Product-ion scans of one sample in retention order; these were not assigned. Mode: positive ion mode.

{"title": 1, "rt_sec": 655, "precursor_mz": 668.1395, "mz_array": [447.296,505.336,438.290,389.253,409.270,621.420,563.377,467.311,380.249,117.095,496.331,175.137,525.353,438.791,467.813,409.770,496.833,351.229,371.243,186.128,313.202,331.211], "intensity_array": [100,78,74,71,70,69,66,63,55,51,47,37,37,35,35,33,32,32,31,30,27,24]}

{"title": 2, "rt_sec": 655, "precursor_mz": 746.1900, "mz_array": [117.096,447.293,526.344,410.260,497.323,505.335,679.461,737.504,468.303,439.280,175.137,389.252,438.289,621.417,681.443,467.309,409.271,739.484,563.380,555.364,391.232,526.844], "intensity_array": [100,97,90,89,86,85,79,78,78,76,76,73,68,65,64,62,62,62,60,60,55,55]}

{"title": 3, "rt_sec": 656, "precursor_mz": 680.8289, "mz_array": [447.295,117.096,505.336,665.445,621.420,433.280,491.322,607.406,563.379,438.290,389.254,175.137,489.324,460.304,431.284,375.238,549.362,402.263,467.312,409.271,496.333,380.249], "intensity_array": [100,93,84,75,75,73,71,69,67,64,63,63,61,59,58,57,55,54,51,51,41,41]}

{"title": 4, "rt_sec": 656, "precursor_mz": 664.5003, "mz_array": [447.296,505.337,563.378,621.420,389.254,438.291,409.270,467.312,496.333,117.095,380.249,175.137,525.354,313.203,467.814,371.242,554.374,233.178,409.773,351.229,438.794,331.212], "intensity_array": [100,87,77,74,73,71,68,61,59,56,48,42,39,34,30,29,29,28,28,28,27,27]}

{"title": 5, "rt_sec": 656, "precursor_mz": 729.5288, "mz_array": [117.096,175.137,447.295,726.494,475.307,679.462,621.421,505.337,446.289,563.378,233.178,637.415,467.311,157.127,409.272,504.327,438.292,389.253,695.456,388.248,726.164,463.291], "intensity_array": [100,90,79,76,67,66,65,63,60,60,59,55,55,54,54,50,50,50,46,44,43,42]}

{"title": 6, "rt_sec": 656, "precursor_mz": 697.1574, "mz_array": [693.462,117.096,693.711,447.293,438.290,621.416,419.263,482.318,693.967,389.255,505.337,679.463,409.268,424.271,175.139,453.297,651.428,157.127,433.280,563.378,467.310,682.459], "intensity_array": [100,84,73,72,72,71,66,64,63,62,61,60,59,56,55,53,53,52,51,50,48,48]}

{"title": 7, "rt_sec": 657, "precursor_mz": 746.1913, "mz_array": [468.301,117.096,497.323,410.260,447.295,439.283,505.336,175.137,737.507,409.269,555.366,438.290,621.418,679.462,739.487,526.343,389.252,381.238,467.309,99.086,563.377,157.126], "intensity_array": [100,99,87,85,81,77,76,71,69,67,66,66,66,66,65,62,61,61,56,56,55,54]}

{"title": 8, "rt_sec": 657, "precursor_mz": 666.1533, "mz_array": [447.295,505.337,621.419,563.377,389.253,438.291,409.269,117.096,467.311,496.331,380.249,175.137,525.351,438.792,622.424,467.813,186.128,496.835,409.770,331.212,313.201,371.243], "intensity_array": [100,93,88,80,79,66,63,60,58,48,46,41,37,35,34,34,31,29,29,29,28,26]}

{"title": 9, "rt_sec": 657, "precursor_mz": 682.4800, "mz_array": [447.294,679.460,431.281,665.447,433.278,438.290,621.420,389.253,460.302,505.336,563.377,117.096,402.262,489.321,607.402,409.268,467.311,549.363,680.462,491.320,380.249,373.241], "intensity_array": [100,98,95,86,85,82,81,78,77,75,74,73,72,67,65,65,65,61,60,55,55,54]}

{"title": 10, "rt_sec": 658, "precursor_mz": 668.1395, "mz_array": [447.295,438.290,621.419,389.253,505.336,409.269,467.311,563.377,496.331,380.248,117.096,525.353,175.137,438.792,467.814,496.834,409.770,622.422,351.227,313.201,186.128,371.243], "intensity_array": [100,83,79,77,76,75,73,72,66,59,46,45,38,36,35,32,31,30,30,29,29,29]}

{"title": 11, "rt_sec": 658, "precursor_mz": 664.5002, "mz_array": [447.295,505.336,563.377,621.420,438.291,389.253,409.270,467.312,496.332,380.249,117.095,175.137,525.353,467.813,438.792,351.229,622.423,331.211,313.201,554.374,496.832,233.178], "intensity_array": [100,81,78,77,70,67,65,63,50,48,44,44,33,32,30,27,27,26,26,26,25,25]}

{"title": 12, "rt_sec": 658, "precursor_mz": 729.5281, "mz_array": [117.096,175.137,447.294,505.336,679.459,563.375,389.253,621.418,157.126,475.307,446.288,579.372,405.249,409.272,695.456,504.328,463.289,233.179,521.331,637.413,562.370,467.313], "intensity_array": [100,95,78,78,72,72,64,63,58,57,56,55,52,50,50,50,47,47,47,46,45,45]}

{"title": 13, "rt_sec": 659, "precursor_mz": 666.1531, "mz_array": [447.293,621.416,505.334,563.375,389.252,438.289,409.269,467.309,117.095,496.330,175.136,380.248,525.351,467.809,622.421,438.790,409.769,496.833,371.243,351.227,554.372,233.177], "intensity_array": [100,82,79,77,69,59,58,57,54,46,43,40,31,30,29,28,27,26,25,25,24,24]}

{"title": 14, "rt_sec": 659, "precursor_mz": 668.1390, "mz_array": [447.293,621.418,467.309,563.376,505.334,438.289,389.252,409.269,496.330,380.247,525.351,117.095,438.791,467.811,496.832,175.136,409.770,351.227,186.128,371.241,313.201,554.372], "intensity_array": [100,82,82,79,78,78,77,74,60,59,47,45,39,37,36,36,34,33,31,29,28,27]}

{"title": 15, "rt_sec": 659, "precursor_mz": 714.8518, "mz_array": [117.095,175.136,679.461,563.375,651.427,453.293,709.469,621.416,447.292,477.303,505.335,511.337,389.253,419.263,535.345,99.085,667.455,361.219,711.818,667.792,424.274,409.270], "intensity_array": [100,93,91,83,79,77,77,76,74,72,69,68,65,65,64,64,63,63,63,61,60,60]}

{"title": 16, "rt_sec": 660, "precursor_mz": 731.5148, "mz_array": [446.288,117.095,447.293,438.289,504.329,467.310,417.265,621.417,563.378,475.307,409.268,679.461,505.337,389.250,533.350,175.137,562.368,695.454,637.413,496.331,405.246,380.249], "intensity_array": [100,97,96,94,90,84,84,83,82,81,80,79,76,73,70,65,60,58,58,57,55,54]}

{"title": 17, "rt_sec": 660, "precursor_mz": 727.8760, "mz_array": [117.095,447.293,475.308,417.267,446.287,175.137,679.460,505.333,563.378,621.417,725.486,389.252,504.328,438.289,533.349,467.310,725.821,695.454,405.247,726.154,409.269,388.243], "intensity_array": [100,80,74,73,70,70,70,69,68,67,67,67,66,62,61,60,60,54,50,49,46,44]}

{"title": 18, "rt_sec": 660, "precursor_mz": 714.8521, "mz_array": [117.095,679.460,505.335,419.264,447.293,709.471,453.296,389.253,175.137,621.416,651.431,477.304,482.315,535.347,563.379,424.274,467.309,593.386,511.338,409.269,395.254,438.290], "intensity_array": [100,72,71,70,69,64,61,61,61,58,58,58,57,55,54,53,52,49,48,46,46,45]}

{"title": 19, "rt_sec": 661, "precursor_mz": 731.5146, "mz_array": [475.308,446.288,438.291,417.267,447.293,505.334,621.419,117.096,389.253,563.375,679.461,467.310,504.328,533.348,409.269,388.245,695.454,175.136,562.372,405.247,463.291,637.413], "intensity_array": [100,99,90,86,86,85,84,82,79,74,73,73,71,67,65,65,59,59,58,56,54,53]}

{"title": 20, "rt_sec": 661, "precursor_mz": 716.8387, "mz_array": [482.316,447.293,409.270,117.095,453.295,424.274,709.471,467.313,505.336,438.291,621.419,679.461,511.337,563.375,419.263,380.249,395.254,175.136,389.251,540.357,496.330,477.302], "intensity_array": [100,97,92,91,90,84,83,83,81,80,78,77,76,71,70,65,64,62,61,58,57,56]}

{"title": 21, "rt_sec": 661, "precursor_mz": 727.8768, "mz_array": [117.095,175.137,621.416,447.293,563.375,505.334,679.460,475.308,504.327,446.285,467.310,438.288,417.267,695.456,389.251,409.268,725.489,725.821,405.246,562.370,463.289,637.412], "intensity_array": [100,88,82,78,77,73,72,67,63,61,61,61,61,61,61,60,58,58,57,55,51,51]}

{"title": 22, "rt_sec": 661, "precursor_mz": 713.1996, "mz_array": [117.095,679.461,709.470,447.293,424.274,389.252,453.294,175.137,419.263,482.316,511.334,621.418,438.290,395.254,505.335,409.268,651.427,496.333,467.311,563.378,540.360,380.248], "intensity_array": [100,100,94,87,83,81,81,80,79,78,77,75,75,75,68,67,67,64,63,62,62,61]}

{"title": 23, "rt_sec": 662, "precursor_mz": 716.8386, "mz_array": [424.275,453.295,482.316,447.293,511.337,117.095,419.263,679.458,563.377,505.336,709.472,389.252,621.418,438.289,467.310,395.254,409.268,496.331,540.358,651.429,175.137,366.233], "intensity_array": [100,97,92,91,85,84,84,81,81,81,78,76,76,76,71,70,66,66,65,63,63,63]}

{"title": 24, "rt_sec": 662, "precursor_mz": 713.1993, "mz_array": [447.294,117.096,482.315,424.274,679.459,709.472,453.295,621.420,438.291,563.377,175.137,505.335,409.269,389.252,467.311,651.430,496.333,511.337,419.264,477.305,395.253,380.249], "intensity_array": [100,99,98,91,89,86,85,79,77,74,74,70,69,68,68,66,65,64,62,61,61,57]}

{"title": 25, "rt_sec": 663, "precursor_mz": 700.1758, "mz_array": [697.143,696.810,697.477,447.295,505.338,117.095,175.136,665.443,679.459,682.466,433.280,621.419,460.301,467.310,563.377,389.253,431.283,491.319,697.811,489.323,438.290,549.362], "intensity_array": [100,71,69,59,54,53,47,44,44,44,42,41,41,41,38,37,37,37,35,35,34,34]}

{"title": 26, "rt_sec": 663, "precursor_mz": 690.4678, "mz_array": [667.791,667.456,668.125,687.138,687.474,668.461,686.804,687.807,668.793,688.473,688.217,688.144,671.445,688.718,670.946,117.096,687.966,671.197,671.698,175.137,453.297,679.459], "intensity_array": [100,92,71,54,38,36,32,23,12,10,8,7,5,5,5,5,4,4,3,3,3,3]}

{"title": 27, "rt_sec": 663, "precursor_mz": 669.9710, "mz_array": [667.791,667.456,668.125,668.460], "intensity_array": [100,86,61,28]}

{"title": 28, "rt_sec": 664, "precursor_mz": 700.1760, "mz_array": [447.295,117.096,621.419,491.322,505.338,389.254,665.445,679.459,460.302,175.136,607.403,467.311,549.361,563.376,375.237,697.138,433.279,409.269,489.321,438.289,431.280,380.249], "intensity_array": [100,96,93,91,88,86,80,80,78,76,72,72,72,69,69,69,68,67,66,62,60,53]}

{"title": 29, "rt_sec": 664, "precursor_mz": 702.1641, "mz_array": [467.312,489.321,175.137,402.262,433.279,679.461,431.283,438.290,621.421,389.253,563.378,447.293,117.096,460.305,380.249,409.268,665.446,518.344,496.333,505.335,607.404,373.242], "intensity_array": [100,98,95,88,88,87,87,87,82,81,81,81,80,80,77,77,75,71,65,64,63,61]}

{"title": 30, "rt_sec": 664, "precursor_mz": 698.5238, "mz_array": [447.293,117.096,621.419,433.280,431.281,460.303,389.254,402.261,175.136,679.463,505.335,438.291,563.376,467.311,491.321,409.269,607.403,489.324,518.346,549.361,665.447,496.334], "intensity_array": [100,92,84,77,72,72,71,71,70,70,70,68,67,65,65,62,59,59,57,57,55,52]}

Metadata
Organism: Mus musculus
MS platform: impact
Time: day 35 post-infection
Treatment: uninfected control
Latitude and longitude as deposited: 32.84 N, 117.26 W
Material: feces
Extract: 50% methanol
Health: healthy
Infection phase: post
Method: LC-MS C18 positive ESI, maXis Impact
Repository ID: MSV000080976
